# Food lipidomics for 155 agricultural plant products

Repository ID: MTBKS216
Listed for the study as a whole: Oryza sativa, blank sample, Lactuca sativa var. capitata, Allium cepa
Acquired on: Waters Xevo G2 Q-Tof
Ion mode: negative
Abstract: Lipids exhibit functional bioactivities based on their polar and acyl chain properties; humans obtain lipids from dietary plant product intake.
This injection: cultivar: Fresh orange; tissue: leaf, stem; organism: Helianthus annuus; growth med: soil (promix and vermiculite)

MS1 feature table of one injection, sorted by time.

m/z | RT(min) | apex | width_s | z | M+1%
852.465 | 2.44 | 2.7e2 | 2 | - | -
221.850 | 2.45 | 3.7e2 | 2 | - | -
697.484 | 2.45 | 2.4e2 | 2 | - | -
855.471 | 2.45 | 4.3e2 | 1 | - | -
637.428 | 2.46 | 4.6e2 | 3 | - | -
255.819 | 2.46 | 2.9e2 | 3 | - | -
847.490 | 2.46 | 6.7e2 | 4 | - | -
870.472 | 2.46 | 3.0e2 | 2 | - | -
219.847 | 2.46 | 5.8e2 | 7 | - | -
121.039 | 2.46 | 2.9e2 | 1 | - | -
569.285 | 2.47 | 5.1e2 | 2 | - | -
129.937 | 2.47 | 1.8e2 | 1 | - | -
472.294 | 2.48 | 4.3e2 | 3 | - | -
638.424 | 2.48 | 2.3e2 | 2 | - | -
109.040 | 2.48 | 7.0e2 | 6 | - | -
221.841 | 2.48 | 4.4e2 | 2 | - | -
864.497 | 2.48 | 2.1e2 | 2 | - | -
320.708 | 2.49 | 2.7e2 | 2 | - | -
646.418 | 2.49 | 2.6e2 | 1 | - | -
572.138 | 2.49 | 2.4e2 | 2 | - | -
695.465 | 2.49 | 4.7e2 | 3 | - | -
672.462 | 2.49 | 4.0e2 | 2 | 1 | 33
570.272 | 2.49 | 1.7e2 | 2 | - | -
136.050 | 2.50 | 3.6e2 | 1 | - | -
694.455 | 2.50 | 2.5e2 | 2 | - | -
570.150 | 2.50 | 2.4e2 | 2 | - | -
109.035 | 2.50 | 2.4e2 | 2 | - | -
774.449 | 2.50 | 2.3e2 | 2 | - | -
162.840 | 2.50 | 2.2e2 | 3 | - | -
144.881 | 2.51 | 3.4e2 | 7 | - | -
868.510 | 2.51 | 3.2e2 | 3 | - | -
857.480 | 2.51 | 1.7e2 | 1 | - | -
195.808 | 2.51 | 3.9e2 | 2 | - | -
123.055 | 2.51 | 1.7e2 | 4 | - | -
391.294 | 2.51 | 1.7e2 | 2 | - | -
775.474 | 2.51 | 4.1e2 | 2 | - | -
653.427 | 2.51 | 3.0e2 | 3 | - | -
843.487 | 2.51 | 1.8e2 | 3 | - | -
821.514 | 2.51 | 1.6e2 | 2 | - | -
142.884 | 2.52 | 1.6e2 | 3 | - | -
142.878 | 2.52 | 1.8e2 | 2 | - | -
691.433 | 2.53 | 3.0e2 | 7 | - | -
867.516 | 2.53 | 2.6e2 | 2 | - | -
199.804 | 2.53 | 2.6e2 | 3 | - | -
137.007 | 2.53 | 2.4e2 | 3 | - | -
903.477 | 2.53 | 2.2e2 | 2 | - | -
965.496 | 2.53 | 1.8e2 | 2 | - | -
322.715 | 2.54 | 4.5e2 | 2 | - | -
805.504 | 2.54 | 3.4e2 | 3 | - | -
664.421 | 2.54 | 1.8e2 | 3 | - | -
123.058 | 2.54 | 1.7e2 | 5 | - | -
221.844 | 2.55 | 3.6e2 | 4 | - | -
746.477 | 2.55 | 2.5e2 | 3 | - | -
478.331 | 2.56 | 5.2e2 | 4 | - | -
199.811 | 2.56 | 2.0e2 | 2 | - | -
523.366 | 2.56 | 7.1e2 | 4 | 1 | 53
634.415 | 2.57 | 4.7e2 | 3 | - | -
513.301 | 2.57 | 4.6e2 | 5 | - | -
756.462 | 2.57 | 3.5e2 | 2 | - | -
197.804 | 2.58 | 3.9e2 | 4 | - | -
159.974 | 2.58 | 3.7e2 | 4 | - | -
516.305 | 2.58 | 3.7e2 | 3 | - | -
750.448 | 2.58 | 3.5e2 | 5 | - | -
637.301 | 2.58 | 2.5e2 | 2 | - | -
845.488 | 2.58 | 2.4e2 | 3 | - | -
670.453 | 2.58 | 1.6e2 | 5 | - | -
693.446 | 2.59 | 3.9e2 | 3 | - | -
369.207 | 2.59 | 3.2e2 | 2 | - | -
526.121 | 2.60 | 3.6e2 | 3 | - | -
845.474 | 2.60 | 3.3e2 | 3 | 1 | 34
367.286 | 2.60 | 2.0e2 | 2 | - | -
858.485 | 2.60 | 1.6e2 | 3 | - | -
176.845 | 2.61 | 7.3e2 | 3 | - | -
867.512 | 2.61 | 7.1e2 | 5 | - | -
144.879 | 2.61 | 3.0e2 | 4 | - | -
904.481 | 2.61 | 2.2e2 | 2 | - | -
101.936 | 2.61 | 1.6e2 | 4 | - | -
841.490 | 2.62 | 7.4e2 | 6 | 1 | 55
871.495 | 2.62 | 2.2e2 | 3 | - | -
849.495 | 2.62 | 3.6e2 | 4 | - | -
428.269 | 2.62 | 2.6e2 | 4 | - | -
101.931 | 2.62 | 2.0e2 | 2 | - | -
785.477 | 2.63 | 6.7e2 | 4 | - | -
767.459 | 2.63 | 2.9e2 | 2 | - | -
757.446 | 2.63 | 1.5e2 | 3 | - | -
853.486 | 2.63 | 5.5e2 | 2 | - | -
821.510 | 2.63 | 4.1e2 | 4 | - | -
884.446 | 2.63 | 2.5e2 | 3 | - | -
646.416 | 2.63 | 2.0e2 | 2 | - | -
844.491 | 2.64 | 3.4e2 | 4 | - | -
904.467 | 2.64 | 3.2e2 | 2 | - | -
322.714 | 2.64 | 2.1e2 | 3 | - | -
142.883 | 2.64 | 1.9e2 | 9 | - | -
109.038 | 2.64 | 5.8e2 | 10 | - | -
857.464 | 2.64 | 3.4e2 | 2 | - | -
698.494 | 2.64 | 2.0e2 | 2 | - | -
159.980 | 2.64 | 1.9e2 | 9 | - | -
805.524 | 2.65 | 4.4e2 | 2 | - | -
672.469 | 2.65 | 3.5e2 | 5 | - | -
849.514 | 2.65 | 1.8e2 | 2 | - | -
